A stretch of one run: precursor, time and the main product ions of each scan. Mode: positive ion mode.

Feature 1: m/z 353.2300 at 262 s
质荷比,相对强度
353.2304,100.0
229.0605,19.0
109.0668,12.3
111.0801,11.6
135.1165,11.4
173.0970,11.2
157.1028,11.0
145.1050,9.8
149.0982,9.7
185.0963,9.1
238.0635,9.1
173.1312,8.9
183.1269,8.9
308.1409,8.8
253.1609,8.7
125.0973,8.4
147.1111,8.0
182.1059,7.8
189.1604,7.6
161.0596,7.5
97.0633,7.4
98.9773,7.4
319.1910,7.4
98.0585,7.3
107.0831,7.3
190.0858,7.3
257.0491,7.3
289.0865,7.3
123.0868,7.2
124.0536,7.1
165.0922,7.1
209.1141,7.1
113.0595,7.0
208.0417,7.0
208.1524,6.9
225.1279,6.8

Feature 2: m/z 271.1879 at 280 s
质荷比,相对强度
271.1870,100.0
109.1047,12.2
111.0504,8.5
109.0494,8.0
120.0317,7.9
124.1136,7.1
139.0069,6.7
97.0696,6.4
175.1404,6.3
215.1438,6.1
217.1975,6.1
172.1394,6.0
178.0260,6.0
186.1379,6.0
146.9976,5.9
161.1318,5.9
227.1039,5.9
201.1330,5.6
124.9926,5.5
145.1033,5.4
185.0940,5.2
225.0833,5.2

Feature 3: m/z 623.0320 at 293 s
质荷比,相对强度
623.0314,100.0
540.0061,97.5
477.9888,38.5
558.0167,36.7
475.9936,23.8
393.9702,21.6
455.9879,19.6
415.9714,14.5
413.9763,14.4
331.9531,12.8
541.0086,12.4
351.9594,8.8
289.9445,8.7
457.9841,6.9
333.9495,5.1
291.9382,4.7
353.9555,4.6
559.0190,4.4
287.9477,4.1
478.9879,4.0
329.9569,3.7
309.9535,3.7
395.9676,3.5
290.9271,3.5

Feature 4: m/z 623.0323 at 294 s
质荷比,相对强度
540.0049,100.0
623.0314,93.4
477.9883,34.8
558.0163,33.7
475.9929,25.7
393.9698,24.6
455.9861,22.2
413.9766,15.2
415.9715,15.2
331.9524,14.0
541.0079,11.8
351.9581,9.8
457.9817,6.7
289.9427,6.4
353.9543,5.9
291.9370,5.3
269.9367,5.2
395.9664,4.6
478.9873,4.5
125.9915,4.1
290.9262,4.1
373.9630,4.0
333.9475,3.7
559.0192,3.5
329.9582,3.4
287.9461,3.4
274.9321,3.2
349.9644,3.2

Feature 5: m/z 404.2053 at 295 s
质荷比,相对强度
344.1814,100.0
404.2022,28.8
345.1888,20.3
220.1704,16.5
284.1611,16.2
285.1640,14.0
178.1612,13.9
150.0946,9.1
183.1227,6.3
185.1341,5.7
188.1587,5.5
302.1733,4.9
125.0408,4.8
209.0984,4.6
286.1695,4.6
202.1693,4.6
283.0917,4.6
107.0828,4.3
210.1214,4.3
173.1228,4.3
177.0885,4.3
141.0686,4.2
157.0546,4.2
123.1169,4.1
135.0833,4.1
265.1438,4.0
343.2328,4.0
215.1389,3.9
187.1471,3.8
332.2721,3.8
191.1020,3.8
359.2681,3.8
205.1312,3.7
269.2184,3.7
133.0907,3.7
213.0968,3.7

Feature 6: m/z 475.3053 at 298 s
质荷比,相对强度
159.1157,100.0
145.1019,97.9
133.0994,86.0
187.1471,83.5
109.1029,77.7
171.1168,73.6
189.1622,71.5
135.1151,66.9
121.1017,64.9
189.0941,64.9
285.1797,64.9
175.1483,62.0
297.1747,62.0
178.1643,57.0
369.2758,56.2
149.0993,54.9
119.0828,54.5
137.1348,54.5
105.0662,50.8
288.1934,50.8
162.1357,49.6
257.1470,49.6
210.1318,48.4
219.1391,47.1
459.2275,46.3
120.0833,45.9
187.1144,45.9
167.1077,45.5
139.1100,45.1
275.1980,45.1
157.1026,44.6
153.0931,44.2
382.3146,42.6
267.1732,42.2
181.1014,41.7
195.1387,41.7

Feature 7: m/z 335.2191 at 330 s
质荷比,相对强度
335.2167,100.0
294.2426,10.0
213.1260,7.4
195.0990,6.8
270.0998,6.5
277.1514,6.0
291.1602,5.7
165.1281,5.6
189.1359,5.2
173.0898,5.2
333.2006,5.1
98.0979,4.9
147.1198,4.9
211.0619,4.7
180.1448,4.6
301.2255,4.6
189.0921,4.5
231.1467,4.5
241.0752,4.5
135.1158,4.4
295.2475,4.4
155.0822,4.4
173.0598,4.4
183.1515,4.4
197.1309,4.4
225.1587,4.4
206.1561,4.3
265.1324,4.3
116.0680,4.2
315.1544,4.2
197.0487,4.2
243.2045,4.2
305.2563,4.2
214.1010,4.0
296.8842,4.0
163.0466,4.0

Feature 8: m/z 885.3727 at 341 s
质荷比,相对强度
885.3735,100.0
825.3484,36.8
765.3325,17.6
826.3525,15.9
383.2202,14.6
323.2011,10.4
263.1810,9.2
443.2392,7.2
585.2700,6.9
705.3174,6.0
766.3383,5.9
525.2435,5.0
324.1982,4.1
827.3587,3.8
645.2863,3.6
131.0840,3.5
355.1908,3.0
267.1475,2.6
221.1135,2.3
393.2307,2.2
169.0965,2.2
707.3212,2.1
768.3379,2.1
268.1585,2.0
191.1105,2.0
259.1353,2.0
646.2814,2.0
706.3039,1.9
263.0255,1.9
379.2424,1.9
586.2642,1.9
209.1324,1.9
461.2030,1.9
482.6747,1.9
197.1291,1.8
143.0838,1.8

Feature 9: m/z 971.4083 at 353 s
质荷比,相对强度
971.4107,100.0
911.3821,37.5
912.3948,16.4
851.3635,11.4
409.2357,8.1
969.4348,7.3
852.3716,5.9
197.1302,5.2
183.1262,5.0
483.3144,4.8
169.0990,4.7
211.1110,4.6
470.2423,4.6
300.0764,4.5
913.3979,4.5
551.2588,4.4
356.0894,4.4
170.1056,4.2
552.2548,4.2
344.2361,4.1
352.2563,4.0
381.2010,4.0
491.0899,4.0
119.0892,3.9
390.2616,3.9
671.2982,3.9
414.9927,3.8
969.3706,3.8
507.2769,3.6
285.1657,3.6
410.2577,3.6
469.2506,3.6
548.3036,3.6
120.0796,3.5
611.2792,3.5
428.2465,3.5

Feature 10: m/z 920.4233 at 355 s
质荷比,相对强度
920.4293,100.0
860.3959,34.5
801.3846,17.8
800.3854,17.2
861.4069,15.0
862.3932,8.6
318.2248,7.2
740.3532,5.0
378.2397,4.6
235.1607,4.5
251.1301,4.0
214.0535,3.9
620.3145,3.5
503.3250,3.3
478.2942,3.3
333.2032,3.3
560.2946,3.1
680.3466,3.1
151.0760,2.9
221.2028,2.9
681.3615,2.8
251.1572,2.7
261.1431,2.7
238.1529,2.7
206.1181,2.6
419.2783,2.6
313.2759,2.6
217.1249,2.5
193.1569,2.5
200.1456,2.5
373.1826,2.5
437.2835,2.5
543.2751,2.5
145.0470,2.4
181.1001,2.4
524.1882,2.4

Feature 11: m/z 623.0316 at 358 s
质荷比,相对强度
540.0057,100.0
623.0310,99.2
477.9885,40.2
558.0158,30.6
475.9933,23.6
393.9702,23.3
455.9868,19.5
413.9751,17.0
331.9532,13.4
541.0074,11.4
415.9707,10.6
351.9594,10.2
289.9426,7.7
457.9817,7.3
478.9859,5.0
311.9476,4.6
269.9375,4.1
290.9264,4.1
287.9479,4.0
559.0192,3.9
291.9370,3.9
476.9971,3.9
373.9641,3.8

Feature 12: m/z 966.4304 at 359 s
质荷比,相对强度
966.4281,100.0
906.4053,31.0
907.4141,13.9
846.3814,11.1
344.2376,9.0
726.3467,6.4
847.3815,5.7
404.2542,5.2
464.2702,5.1
465.2882,2.8
195.1009,2.7
345.2442,2.5
786.3671,2.4
179.0855,2.1
848.4129,2.0
207.1380,1.9
469.2642,1.9
205.1020,1.9
197.1333,1.8
331.1832,1.8
360.0327,1.8
787.4116,1.8
343.2403,1.8
908.3997,1.7
908.4529,1.7
162.1262,1.7
787.3638,1.6
526.3055,1.6
667.3019,1.5
247.1444,1.5
313.2642,1.5
153.0969,1.4
621.2782,1.4
341.2124,1.4
243.1376,1.4
340.1816,1.4

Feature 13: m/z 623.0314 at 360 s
质荷比,相对强度
623.0313,100.0
540.0050,99.3
477.9884,38.3
558.0173,30.8
475.9923,20.5
455.9876,19.3
393.9701,17.6
413.9752,14.6
415.9710,12.6
541.0085,12.0
331.9544,10.2
351.9605,8.2
457.9827,5.5
353.9547,5.0
478.9870,4.5
269.9351,4.5
289.9456,4.2
559.0212,4.0
333.9495,3.9
290.9281,3.7
311.9481,3.7
373.9647,3.7

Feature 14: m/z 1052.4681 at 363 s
质荷比,相对强度
1052.4658,100.0
992.4442,14.6
993.4438,8.7
430.2717,3.5
933.4266,3.5
522.3574,3.3
932.4263,3.1
184.0757,3.0
994.4440,3.0
370.2507,2.7
544.3406,2.4
934.4198,2.3
490.2869,2.2
491.2971,1.9
371.2572,1.7
431.2739,1.7
347.3309,1.6
565.3007,1.6
448.2857,1.6
552.3285,1.5
207.1179,1.5
997.4227,1.5
812.3837,1.4
692.3308,1.4
872.4042,1.3
219.1172,1.3
473.2396,1.3
233.1535,1.2
485.2664,1.2
545.3362,1.2
611.3344,1.2
813.3695,1.2
299.0579,1.1
873.4131,1.1
333.1599,1.1
995.4493,1.1

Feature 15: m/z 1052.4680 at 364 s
质荷比,相对强度
1052.4658,100.0
992.4427,24.3
993.4448,7.3
933.4319,5.4
932.4211,5.3
994.4464,3.9
430.2778,3.4
491.3053,3.3
550.3112,3.2
490.3000,2.9
249.1901,2.5
370.2546,2.5
355.0657,2.3
260.1684,2.2
544.3469,2.1
872.4131,2.0
288.1818,2.0
310.1791,1.8
276.1706,1.7
265.1305,1.7
181.0959,1.7
600.3477,1.7
873.4053,1.7
522.3654,1.7
153.1291,1.7
551.3181,1.6
121.0691,1.6
452.3187,1.5
504.7004,1.5
125.0932,1.5
225.1122,1.5
492.2962,1.5
243.1684,1.4
564.2487,1.4
610.3264,1.4
130.0834,1.4

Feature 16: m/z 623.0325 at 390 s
质荷比,相对强度
623.0317,100.0
540.0054,99.7
477.9887,40.9
558.0161,37.8
475.9937,26.8
393.9712,21.9
455.9883,18.3
413.9755,16.9
415.9716,15.2
541.0074,13.5
331.9539,11.8
351.9596,9.5
289.9437,6.8
457.9827,6.3
395.9673,5.6
353.9554,5.4
478.9872,5.1
269.9373,4.8
287.9480,4.4
290.9290,4.3
329.9592,4.2
373.9642,4.2
559.0228,3.9
311.9475,3.6

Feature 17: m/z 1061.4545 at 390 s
质荷比,相对强度
1061.4568,100.0
1001.4415,14.9
1002.4311,12.0
499.2850,6.8
171.1130,6.5
942.4208,6.4
941.4056,6.3
131.0853,6.0
169.0996,6.0
500.2767,5.2
455.2488,4.7
494.3435,4.7
273.1650,4.6
475.9981,4.4
409.2200,4.3
1057.6278,4.3
209.1336,4.3
197.1369,4.2
1059.4930,4.2
1051.9811,4.0
448.3040,4.0
319.2263,3.9
309.1291,3.8
359.2190,3.8
768.3574,3.8
471.3784,3.8
715.3779,3.8
148.0840,3.7
723.3711,3.7
287.1489,3.6
106.0769,3.6
267.2715,3.6
105.0645,3.5
394.0651,3.5
163.0085,3.4
699.4383,3.4

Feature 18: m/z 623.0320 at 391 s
质荷比,相对强度
623.0333,100.0
540.0071,94.1
477.9899,38.7
558.0157,30.8
475.9938,23.2
393.9703,22.2
455.9873,20.6
413.9779,15.6
415.9716,13.2
541.0081,12.7
331.9535,11.3
351.9599,7.5
289.9439,7.5
457.9843,5.9
373.9629,4.9
287.9490,4.9
353.9544,4.3
333.9467,4.1
559.0193,4.1
329.9562,4.0
602.0253,3.5

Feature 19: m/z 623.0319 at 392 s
质荷比,相对强度
540.0064,100.0
623.0314,84.8
477.9892,40.1
558.0168,32.7
393.9711,25.4
475.9943,22.6
455.9889,20.4
413.9767,15.6
415.9734,13.1
541.0085,12.5
331.9525,11.4
457.9840,8.7
351.9597,8.6
289.9442,6.1
373.9650,5.7
478.9871,5.4
269.9373,5.3
353.9564,5.1
395.9681,5.0
333.9490,4.9
290.9268,4.5
204.9736,3.8
291.9370,3.7
125.9916,3.5
329.9562,3.5
287.9506,3.5
274.9335,3.3
352.9474,3.3
416.9609,3.3

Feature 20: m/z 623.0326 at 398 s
质荷比,相对强度
540.0058,100.0
623.0314,99.0
477.9888,32.4
558.0156,31.7
191.1068,22.8
475.9933,21.5
393.9706,21.5
455.9860,17.9
415.9725,13.9
413.9777,11.1
331.9540,10.3
541.0108,10.1
251.1276,9.9
351.9603,7.0
209.1165,5.8
269.1370,5.1
478.9902,4.9
457.9862,4.9
289.9442,4.9
353.9556,4.6
559.0203,4.2
269.9351,4.1
395.9636,4.0
371.1726,3.9

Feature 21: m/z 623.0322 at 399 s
质荷比,相对强度
540.0057,100.0
623.0321,87.0
477.9895,36.1
558.0173,31.2
475.9930,22.5
393.9707,21.9
455.9868,20.3
413.9762,15.0
415.9740,14.8
331.9532,11.8
541.0094,10.5
351.9599,7.5
289.9435,6.8
457.9842,6.7
607.2539,5.9
545.2180,5.6
191.1057,5.5
353.9543,5.1
287.9457,5.1
605.2423,5.0
395.9682,4.8
333.9521,4.3
329.9593,4.3
478.9876,4.2
291.9391,4.2
290.9289,4.0
373.9654,3.8
274.9321,3.8
559.0183,3.7
125.9912,3.6
269.9375,3.4
251.1282,3.3

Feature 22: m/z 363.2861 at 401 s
质荷比,相对强度
363.2862,100.0
129.0693,16.7
157.0956,7.5
324.3500,7.1
224.1488,5.3
229.0497,4.6
185.0675,4.5
222.0803,4.1
251.1098,4.0
175.0727,4.0
153.0873,3.9
219.1715,3.9
130.0706,3.8
178.1281,3.8
323.1981,3.8
158.1046,3.7
345.3317,3.7
261.0680,3.5
287.2046,3.5
303.2831,3.5
191.1132,3.5
211.1440,3.5
345.2841,3.5
223.1333,3.3

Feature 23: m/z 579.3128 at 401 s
质荷比,相对强度
579.3174,100.0
519.2965,51.1
265.1424,45.5
247.1323,29.2
219.1396,27.8
407.1663,24.1
537.2498,18.0
459.2746,16.7
347.1478,15.6
266.1516,15.5
576.4025,13.0
537.3569,12.5
520.3076,11.5
109.1040,10.4
577.5203,10.0
209.0855,9.3
577.3589,8.6
326.1672,8.5
392.2848,8.2
577.4006,8.2
191.1204,8.0
539.3839,8.0
150.0775,7.7
229.1228,7.6
399.2641,7.5
577.4353,7.5
303.1516,7.4
112.1240,7.3
167.0842,7.2
363.1726,7.1
163.1488,7.0
175.1511,7.0
147.0806,6.8
121.0977,6.7
207.1327,6.7
137.1307,6.6

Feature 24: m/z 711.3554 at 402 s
质荷比,相对强度
217.1220,100.0
711.3608,35.8
218.1232,20.7
277.1419,17.6
235.1328,16.0
155.0721,13.8
295.1542,12.6
539.2053,12.3
651.3391,11.0
457.2041,10.5
143.0865,9.3
199.1120,9.1
171.1157,8.6
145.1023,8.2
173.1302,7.9
189.0894,7.8
179.1077,5.3
591.3117,5.2
175.1127,5.2
95.0875,5.1
131.0858,5.1
173.0973,5.0
708.4886,5.0
236.1354,4.6
107.0870,4.3
189.1265,4.3
172.1200,4.1
651.2869,4.1
709.4391,4.1
355.1754,4.0
117.0681,3.6
479.1846,3.6
337.1672,3.3
397.1834,3.2
355.2855,3.2
151.0774,3.1

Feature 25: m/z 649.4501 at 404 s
质荷比,相对强度
649.4467,100.0
237.1097,8.9
588.3411,8.5
145.1031,8.5
593.3188,8.4
106.0731,8.0
647.3492,7.8
528.3365,7.7
531.2861,7.6
195.0957,7.4
445.3752,7.2
265.0991,6.6
647.4003,6.1
337.1680,5.7
202.1682,5.4
647.4294,5.3
476.2294,5.2
107.0847,5.2
307.1620,5.2
248.1405,5.1
95.0841,4.8
474.2723,4.8
526.3086,4.6
175.1477,4.5
245.1209,4.5
329.1614,4.4
376.2486,4.3
525.2305,4.3
184.0687,4.2
467.3731,4.2
405.1285,4.2
214.1274,4.1
293.1401,4.1
401.2438,4.1
257.1559,4.1
335.2172,4.1

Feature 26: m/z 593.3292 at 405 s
质荷比,相对强度
593.3279,100.0
551.3284,10.8
591.4437,8.7
482.2771,7.8
534.3150,7.1
532.3558,6.5
203.1783,6.4
275.2043,6.2
473.2844,6.2
483.2690,6.1
151.1137,5.7
276.1624,5.6
135.1133,5.4
172.1270,5.3
119.0862,5.2
531.2811,5.2
533.3163,5.2
147.1159,5.2
385.2462,5.2
591.3193,5.2
181.1586,4.9
398.2225,4.9
395.3411,4.8
432.0940,4.8
265.0774,4.6
354.2485,4.6
195.1024,4.4
237.1431,4.3
317.1916,4.3
162.1009,4.3
413.2726,4.3
591.3734,4.3
183.1131,4.2
149.1008,4.2
98.9771,4.1
297.0674,4.0

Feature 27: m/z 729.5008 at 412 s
质荷比,相对强度
376.2471,100.0
184.0745,33.7
726.3767,30.1
666.3472,15.8
289.1792,12.4
185.1341,10.9
377.2438,10.4
439.3506,9.2
727.5273,8.3
235.1690,8.1
182.1202,7.2
131.0889,6.2
274.1499,6.2
299.1648,6.0
191.1559,5.9
163.0753,5.7
341.2001,5.7
606.3277,5.7
137.0833,5.6
160.1236,5.6
213.1657,5.5
727.4095,5.3
323.1630,5.1
309.1633,5.1
373.2882,5.1
418.3357,5.1
175.1485,5.0
254.9016,4.9
121.0631,4.8
264.1245,4.8
135.1167,4.7
239.1736,4.6
275.1960,4.4
281.1180,4.4
230.1230,4.4
253.2223,4.4

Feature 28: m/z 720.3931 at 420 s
质荷比,相对强度
720.3922,100.0
660.3688,33.5
286.1787,32.2
600.3497,16.7
304.1917,14.3
240.1740,13.6
661.3779,12.2
268.1682,9.9
548.2458,8.6
406.2234,8.6
305.1914,7.3
346.2026,7.2
364.2115,6.6
267.1907,5.5
258.1844,5.4
287.1837,5.3
242.1901,5.2
466.2444,4.9
488.2225,4.7
601.3541,4.4
355.2793,4.1
540.3241,4.1
551.5027,4.0
424.2334,3.9
662.3801,3.9
480.3079,3.8
109.0999,3.1
259.1716,3.0
145.1053,3.0
383.2281,2.8
657.2599,2.8
541.3257,2.7
157.1021,2.6
361.2337,2.6
213.1646,2.6
163.0762,2.4

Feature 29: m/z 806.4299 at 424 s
质荷比,相对强度
806.4310,100.0
746.4075,26.7
312.1952,25.8
372.2164,15.3
747.4091,11.7
330.2072,11.2
266.1905,10.6
294.1855,8.3
313.1998,8.2
686.3823,6.6
457.2906,6.1
390.2238,5.8
284.2007,4.6
626.3638,4.3
432.2377,4.3
267.1889,4.1
552.2789,4.1
285.1843,3.7
492.2614,3.7
566.3448,3.4
687.3957,3.4
184.0725,3.4
634.2792,3.4
268.2077,3.3
574.2570,3.2
458.2936,3.1
450.2481,2.9
803.4827,2.9
373.2130,2.8
354.2028,2.5
627.3681,2.5
211.1513,2.4
250.1387,2.4
374.3024,2.4
331.2126,2.2
369.2751,2.1

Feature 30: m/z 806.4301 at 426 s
质荷比,相对强度
806.4278,100.0
746.4113,30.3
312.1931,23.4
747.4205,13.0
294.1845,11.6
184.0724,11.4
313.1983,10.6
330.2072,9.9
686.3810,8.0
266.1904,7.9
369.2766,6.8
372.2228,6.4
331.2142,6.2
390.2257,6.0
432.2398,5.2
748.4127,5.0
634.2773,4.4
626.3533,4.2
135.1139,3.9
687.3792,3.9
267.1968,3.9
373.2218,3.7
285.1825,3.6
391.2278,3.4
348.2094,3.3
284.2036,3.1
257.1507,3.0
574.2607,3.0
566.3503,2.9
229.1192,2.7
239.1792,2.7
803.4940,2.7
236.1625,2.6
492.2590,2.6
294.2227,2.6
688.3965,2.5

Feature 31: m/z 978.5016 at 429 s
质荷比,相对强度
978.5023,100.0
918.4821,20.7
364.2242,13.2
318.2198,11.1
424.2440,10.8
421.3069,9.2
858.4616,7.8
919.4922,7.6
425.2477,5.9
481.3262,5.8
923.4667,4.3
738.4180,3.9
365.2272,3.9
806.3564,3.8
724.3459,3.6
346.2164,3.3
485.2715,3.3
309.1831,3.3
484.2767,3.3
366.2374,3.2
429.2199,2.9
406.2414,2.9
382.2364,2.9
400.2535,2.9
401.1955,2.9
502.2773,2.9
807.3893,2.9
920.4858,2.9
921.4653,2.8
381.2354,2.8
443.2209,2.7
508.3121,2.7
157.0986,2.7
215.1102,2.6
803.4158,2.6
135.1149,2.6

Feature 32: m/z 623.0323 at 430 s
质荷比,相对强度
540.0058,100.0
623.0322,92.7
477.9909,37.9
558.0159,34.4
475.9936,24.3
393.9697,23.7
455.9881,20.8
415.9716,15.4
413.9759,14.0
541.0078,12.8
331.9526,11.2
351.9614,9.8
289.9435,7.3
457.9813,6.7
559.0200,5.2
287.9480,5.0
291.9409,5.0
329.9600,4.8
269.9365,4.7
478.9901,4.7
395.9696,4.4
373.9630,4.2
311.9483,4.1
125.9920,4.0
290.9272,3.8
352.9473,3.6
353.9558,3.6
391.9735,3.5

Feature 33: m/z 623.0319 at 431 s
质荷比,相对强度
623.0319,100.0
540.0065,95.9
477.9897,35.7
558.0171,30.4
545.2168,22.6
393.9704,19.4
475.9929,19.3
605.2379,18.5
455.9866,18.4
573.2119,14.5
413.9767,12.4
331.9544,11.7
415.9721,11.6
541.0085,10.2
546.2222,9.4
351.9605,8.2
606.2418,6.9
574.2161,6.7
457.9835,6.1
564.2361,5.9
289.9414,5.3
499.2115,4.6
353.9568,4.5
290.9256,4.5
535.2348,4.4
501.2267,4.3
529.2232,4.1
527.2091,4.1
478.9867,3.7

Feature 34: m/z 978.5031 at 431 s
质荷比,相对强度
978.5040,100.0
918.4881,19.0
364.2268,18.7
919.4835,10.4
424.2471,9.5
425.2511,9.1
485.2772,6.4
484.2668,6.4
318.2233,5.2
858.4539,4.4
863.4320,3.8
143.0867,3.6
320.2377,3.6
319.2286,3.5
920.5125,3.5
382.2373,3.3
859.4606,3.2
406.2367,3.1
442.2556,2.9
365.2344,2.9
806.3609,2.9
346.2178,2.8
421.3064,2.8
181.1021,2.6
229.1196,2.6
183.1199,2.5
159.1145,2.5
422.3101,2.4
295.1728,2.4
738.4036,2.3
450.2733,2.2
516.3302,2.2
188.1436,2.1
145.0643,2.1
361.2877,2.1
798.4276,2.1

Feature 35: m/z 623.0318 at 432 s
质荷比,相对强度
540.0055,100.0
623.0320,83.2
477.9890,39.5
558.0174,32.1
393.9706,24.9
475.9938,20.4
455.9878,17.6
413.9773,15.7
415.9738,12.8
331.9529,12.7
545.2177,12.0
541.0086,11.2
351.9595,8.7
289.9432,7.5
457.9825,6.2
573.2111,6.2
605.2405,6.2
269.9370,4.9
329.9568,4.8
125.9914,4.6
353.9539,4.6
559.0203,4.4
478.9903,4.4
373.9642,4.3
333.9486,4.2
546.2192,4.2
291.9375,4.1
290.9266,3.8
274.9330,3.7
395.9691,3.2
349.9651,3.1

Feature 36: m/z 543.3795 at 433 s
质荷比,相对强度
389.2509,100.0
505.3358,96.2
447.2933,78.3
331.2119,58.0
117.0898,47.3
233.1774,43.4
313.2005,35.3
371.2414,25.8
448.2939,23.5
390.2561,20.4
175.1333,18.7
506.3355,18.2
157.1210,16.6
429.2897,16.5
503.3157,16.0
379.2064,15.8
193.1429,14.7
387.2360,12.6
115.0740,12.5
541.3277,12.5
483.2726,12.4
314.2017,12.3
445.2748,11.9
253.1451,11.5
135.1031,11.3
449.3147,11.0
118.0936,10.5
487.3235,10.5
197.1217,9.5
251.1865,9.2
273.1696,8.6
215.1179,7.5
450.3015,7.3
463.3160,7.3
353.2250,6.9
295.1556,6.8

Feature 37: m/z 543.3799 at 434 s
质荷比,相对强度
447.2918,100.0
389.2512,95.8
505.3333,47.5
175.1325,45.6
331.2124,43.4
313.1975,43.2
117.0915,36.1
233.1734,25.7
390.2553,18.9
255.1572,18.0
506.3418,14.2
115.0762,13.5
445.2749,12.3
387.2297,11.5
429.2809,11.5
371.2439,11.0
503.3116,9.8
448.2899,9.6
504.3191,9.4
367.2695,8.9
449.3031,7.2
332.2182,7.0
118.0923,6.9
507.3501,6.9
215.1223,6.7
329.1859,6.1
109.1037,6.0
540.3480,6.0
291.2175,5.8
391.2598,5.7
157.1255,4.8
187.1494,4.7
273.1740,4.5
372.2525,4.5
487.3228,4.4
207.0589,4.1

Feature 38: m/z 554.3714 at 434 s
质荷比,相对强度
554.3710,100.0
389.2506,22.5
447.2935,12.2
331.2098,11.8
497.2885,9.8
175.1319,8.3
505.3420,8.2
117.0926,6.7
506.3383,6.2
233.1747,5.1
340.3168,5.1
448.2934,4.8
390.2520,4.7
313.2044,4.7
157.1208,4.3
371.2431,4.0
372.2470,3.5
551.5002,3.4
503.3189,3.0
292.2218,2.9
283.2697,2.8
123.1230,2.8
551.3540,2.6
157.0995,2.4
551.3287,2.3
161.1337,2.3
215.1717,2.2
552.3453,2.2
511.3091,2.1
125.0983,2.0
513.3339,2.0
159.1151,1.9
197.1142,1.9
479.3573,1.9
314.1978,1.9
322.2195,1.8

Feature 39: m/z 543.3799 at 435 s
质荷比,相对强度
389.2490,100.0
447.2904,75.4
505.3311,47.6
175.1330,43.7
331.2110,29.4
117.0914,27.5
448.2939,24.3
233.1742,23.2
313.1991,21.4
390.2560,19.4
371.2401,15.9
157.1243,14.8
487.3262,14.3
429.2759,10.4
332.2130,10.0
255.1594,9.8
503.3167,9.4
506.3406,9.2
197.1151,9.1
291.2202,7.1
445.2751,7.0
115.0765,5.9
391.2587,5.8
256.1560,5.1
185.1361,4.6
273.1673,4.6
388.2357,4.6
541.3098,4.2
541.3623,4.0
173.0988,3.9
223.1460,3.8
99.0792,3.7
488.3212,3.7
159.1167,3.6
483.2635,3.6
387.2312,3.6

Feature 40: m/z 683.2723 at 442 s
质荷比,相对强度
683.2654,100.0
596.2645,63.1
623.2498,31.5
579.2613,24.6
597.2635,20.5
624.2584,17.8
466.2339,16.6
426.2455,14.9
465.2187,14.8
538.3687,12.9
337.1756,11.7
503.2511,11.6
580.2716,11.3
595.2606,10.7
451.2126,9.5
680.3948,9.5
598.3926,9.1
449.2974,9.0
551.2657,9.0
639.2738,8.8
492.2183,8.5
504.2481,8.4
552.2665,8.4
359.0332,7.7
467.2377,7.7
581.2375,7.5
422.2484,6.4
427.2385,6.3
626.2727,6.2
565.2424,6.0
606.2455,6.0
681.4030,5.9
493.2138,5.8
440.2655,5.7
520.2466,5.4
681.4736,5.2

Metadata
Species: Atta texana
Instrument: maXis
Study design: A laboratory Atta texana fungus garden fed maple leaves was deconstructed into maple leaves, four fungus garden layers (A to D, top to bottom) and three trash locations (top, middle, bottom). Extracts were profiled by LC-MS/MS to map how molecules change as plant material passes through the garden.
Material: fungus garden
Method: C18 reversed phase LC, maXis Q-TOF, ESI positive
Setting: fungus garden layer B
Extract: dichloromethane-methanol (2:1)
Data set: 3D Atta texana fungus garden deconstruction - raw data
